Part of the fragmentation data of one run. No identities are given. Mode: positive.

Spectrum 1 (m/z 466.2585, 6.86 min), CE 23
++++ [>70%]: 56.0198 / 169.1245 / 284.7912 / 315.7221 / 361.0801 / 376.9816

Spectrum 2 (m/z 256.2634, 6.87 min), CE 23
++++ [>70%]: 256.2632

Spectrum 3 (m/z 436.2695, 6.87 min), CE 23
++++ [>70%]: 50.3812 / 52.6919 / 56.3259 / 67.3926 / 85.1447 / 90.7159 / 92.2114 / 216.9556

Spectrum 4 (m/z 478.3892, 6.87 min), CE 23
++++ [>70%]: 52.0255 / 53.9792 / 58.0812 / 61.9534 / 306.3801 / 333.9916 / 388.7620 / 439.1642

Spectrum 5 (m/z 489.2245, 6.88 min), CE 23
++++ [>70%]: 489.2252
+ [<10%]: 58.8996 / 67.0517 / 86.9682 / 136.1227 / 145.1493 / 200.0712 / 322.8878 / 393.2520 / 433.2489

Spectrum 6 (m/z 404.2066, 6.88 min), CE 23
++++ [>70%]: 64.0764 / 65.0449 / 72.0077 / 82.9240 / 306.6907

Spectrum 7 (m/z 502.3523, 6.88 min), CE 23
++++ [>70%]: 299.0617 / 415.0361
+++ [30-70%]: 149.0449 / 189.1097 / 351.8046 / 443.1724

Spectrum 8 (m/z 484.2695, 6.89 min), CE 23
++++ [>70%]: 484.2747
++ [10-30%]: 56.8924 / 58.9250 / 89.0597 / 133.0860 / 259.2699 / 274.8708 / 430.6820 / 467.3585

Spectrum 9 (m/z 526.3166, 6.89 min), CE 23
++++ [>70%]: 61.9619 / 62.9153 / 84.0853 / 252.9828 / 298.8207 / 416.3543 / 487.1492

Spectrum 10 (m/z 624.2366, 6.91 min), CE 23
++++ [>70%]: 239.0955 / 408.8630
+++ [30-70%]: 153.1680 / 386.2904 / 595.5781

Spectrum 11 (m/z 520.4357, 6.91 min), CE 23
++++ [>70%]: 74.0888 / 81.9116 / 111.9417 / 113.1207 / 262.3055 / 300.0622 / 518.0549

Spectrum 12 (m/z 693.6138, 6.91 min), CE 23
++++ [>70%]: 693.6132
+ [<10%]: 76.0853 / 80.9477 / 135.0321 / 172.8428 / 207.7773 / 282.1702 / 311.0351 / 348.8368 / 352.2846 / 449.9021 / 616.8876

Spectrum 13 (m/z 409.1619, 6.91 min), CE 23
++++ [>70%]: 409.1624
+ [<10%]: 163.9467 / 225.8300 / 227.1807 / 294.7235 / 357.9246

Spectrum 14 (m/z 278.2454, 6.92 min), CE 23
++++ [>70%]: 278.2457
+++ [30-70%]: 202.0657
++ [10-30%]: 81.0971 / 115.9718 / 149.0231 / 160.1876

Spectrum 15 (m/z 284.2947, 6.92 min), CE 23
++++ [>70%]: 284.2946

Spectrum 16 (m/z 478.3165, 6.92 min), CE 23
++++ [>70%]: 56.3813 / 58.0505 / 61.4739 / 62.2466 / 81.4224 / 128.7495 / 128.7548 / 136.2459 / 201.3958 / 203.3179 / 228.2824 / 326.5771 / 429.4471

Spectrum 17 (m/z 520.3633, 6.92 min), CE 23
++++ [>70%]: 63.8935 / 128.9463 / 150.8224 / 340.3489 / 505.1676

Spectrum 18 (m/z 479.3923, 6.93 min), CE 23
++++ [>70%]: 51.9465 / 155.8762 / 182.8745 / 222.8751

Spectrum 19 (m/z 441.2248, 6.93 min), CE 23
++++ [>70%]: 441.2247
+ [<10%]: 81.9240 / 125.0615 / 175.1410 / 207.1302 / 212.2484 / 257.2222 / 366.8267 / 392.7001 / 434.8013

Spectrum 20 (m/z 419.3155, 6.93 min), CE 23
++++ [>70%]: 363.1708
+++ [30-70%]: 85.0005 / 110.1304 / 246.0368

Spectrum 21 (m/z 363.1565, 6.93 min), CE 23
++++ [>70%]: 363.1564
+ [<10%]: 79.0086 / 106.8698 / 139.9292 / 293.2468 / 303.2917 / 326.9584 / 338.6991

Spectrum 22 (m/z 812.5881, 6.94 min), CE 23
++++ [>70%]: 339.2896
++ [10-30%]: 207.9983 / 337.2743 / 601.5190
+ [<10%]: 104.0597 / 160.8149 / 172.9175 / 184.0740 / 276.8840 / 345.0852 / 403.1051 / 437.3480 / 489.2737 / 500.1270 / 621.1724 / 627.5332 / 743.2582

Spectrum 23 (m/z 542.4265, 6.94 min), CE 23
++++ [>70%]: 133.0858 / 173.0314
+++ [30-70%]: 79.0872 / 175.2163 / 179.9942 / 214.1136 / 404.7755 / 462.2920 / 464.5677 / 529.3541

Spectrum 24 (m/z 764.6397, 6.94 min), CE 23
++++ [>70%]: 764.6393
+ [<10%]: 83.9800 / 89.0615 / 102.1275 / 323.3436 / 478.8658 / 500.3949

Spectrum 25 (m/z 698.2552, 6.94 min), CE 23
++++ [>70%]: 202.0890 / 239.0947 / 369.1217
+++ [30-70%]: 76.9395 / 92.9237 / 127.0022 / 201.9360 / 221.0845 / 225.0437 / 245.1279 / 295.1027 / 306.8539 / 398.1326 / 549.2020

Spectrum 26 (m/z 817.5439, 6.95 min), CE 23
++++ [>70%]: 817.5427
+ [<10%]: 269.8618 / 387.0117 / 537.3072

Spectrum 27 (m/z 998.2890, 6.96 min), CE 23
++++ [>70%]: 355.0706 / 356.0714
+++ [30-70%]: 166.9737 / 299.0605 / 359.0320 / 371.1024 / 430.0893
++ [10-30%]: 107.9672 / 158.1935 / 161.0637 / 260.9512 / 275.8436 / 326.2042 / 499.0802 / 563.8768 / 704.5771 / 714.3451

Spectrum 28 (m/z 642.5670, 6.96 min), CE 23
++++ [>70%]: 74.0965 / 102.1275
+++ [30-70%]: 84.0748 / 129.1666 / 139.9427 / 142.0569 / 383.8043 / 430.8344 / 578.8354

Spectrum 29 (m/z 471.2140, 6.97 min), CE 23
++++ [>70%]: 471.2137
+ [<10%]: 51.4987 / 57.5787 / 93.7451 / 118.6993 / 126.5606 / 128.7174 / 151.6530 / 153.2105 / 237.1336

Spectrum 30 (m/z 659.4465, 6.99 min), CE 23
++++ [>70%]: 591.4584
++ [10-30%]: 98.9584 / 173.9160 / 196.9653 / 219.7604

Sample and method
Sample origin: Homo sapiens
MS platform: Thermo Orbitrap Exploris 240
Treatment: HCMV infection (TB40/E-GFP)
Strain: HFF-hTERT fibroblasts
Material: cultured fibroblast cells
Time: 48 hours post infection
Sample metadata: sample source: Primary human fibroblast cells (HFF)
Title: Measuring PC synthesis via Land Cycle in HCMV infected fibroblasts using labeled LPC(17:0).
